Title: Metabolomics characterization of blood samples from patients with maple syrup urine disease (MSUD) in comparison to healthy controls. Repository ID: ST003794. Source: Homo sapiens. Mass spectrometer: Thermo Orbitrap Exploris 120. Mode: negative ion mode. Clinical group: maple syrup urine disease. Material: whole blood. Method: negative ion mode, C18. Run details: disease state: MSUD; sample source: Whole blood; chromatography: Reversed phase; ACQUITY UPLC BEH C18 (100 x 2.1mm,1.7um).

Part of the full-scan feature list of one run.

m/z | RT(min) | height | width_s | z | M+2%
290.8613 | 0.58 | 1.3e5 | 4 | - | -
112.8972 | 0.58 | 1.2e5 | 5 | - | -
340.8637 | 0.58 | 1.2e5 | 3 | - | -
404.8305 | 0.58 | 1.2e5 | 4 | - | -
96.0203 | 0.58 | 1.0e5 | 3 | - | -
329.1095 | 0.58 | 1.0e5 | 2 | - | -
102.0560 | 0.58 | 7.8e4 | 4 | - | -
200.9338 | 0.58 | 7.3e4 | 5 | - | -
411.1652 | 0.58 | 7.1e4 | 3 | - | -
299.0985 | 0.58 | 6.6e4 | 1 | - | -
318.7202 | 0.58 | 1.8e5 | 4 | - | -
404.9585 | 0.58 | 1.8e5 | 5 | - | -
483.9339 | 0.58 | 1.7e5 | 4 | - | -
282.9370 | 0.58 | 1.3e5 | 3 | - | -
282.8088 | 0.58 | 1.2e5 | 3 | - | -
277.0330 | 0.58 | 1.1e5 | 4 | - | -
241.9604 | 0.58 | 1.1e5 | 4 | - | -
161.9939 | 0.58 | 9.3e4 | 5 | - | -
261.9846 | 0.58 | 9.1e4 | 7 | - | -
274.8665 | 0.58 | 8.6e4 | 4 | - | -
166.8606 | 0.58 | 8.4e4 | 4 | - | -
213.0493 | 0.58 | 8.4e4 | 5 | - | -
244.7874 | 0.58 | 7.7e4 | 2 | - | -
342.7645 | 0.58 | 7.7e4 | 2 | - | -
400.0068 | 0.58 | 7.0e4 | 2 | - | -
533.8220 | 0.58 | 5.7e4 | 2 | - | -
78.9590 | 0.59 | 3.2e5 | 4 | - | -
187.0419 | 0.59 | 2.7e5 | 5 | - | -
165.0404 | 0.59 | 2.3e5 | 4 | - | -
227.0649 | 0.59 | 1.2e5 | 6 | - | -
257.9344 | 0.59 | 1.2e5 | 4 | - | -
181.9660 | 0.59 | 1.2e5 | 5 | - | -
146.0347 | 0.59 | 1.2e5 | 37 | - | -
445.9132 | 0.59 | 1.1e5 | 4 | - | -
368.8930 | 0.59 | 9.9e4 | 6 | - | -
168.0278 | 0.59 | 9.8e4 | 5 | - | -
324.7934 | 0.59 | 8.5e4 | 4 | - | -
345.0359 | 0.59 | 8.0e4 | 3 | - | -
290.8404 | 0.59 | 7.7e4 | 4 | - | -
242.9233 | 0.59 | 7.6e4 | 4 | - | -
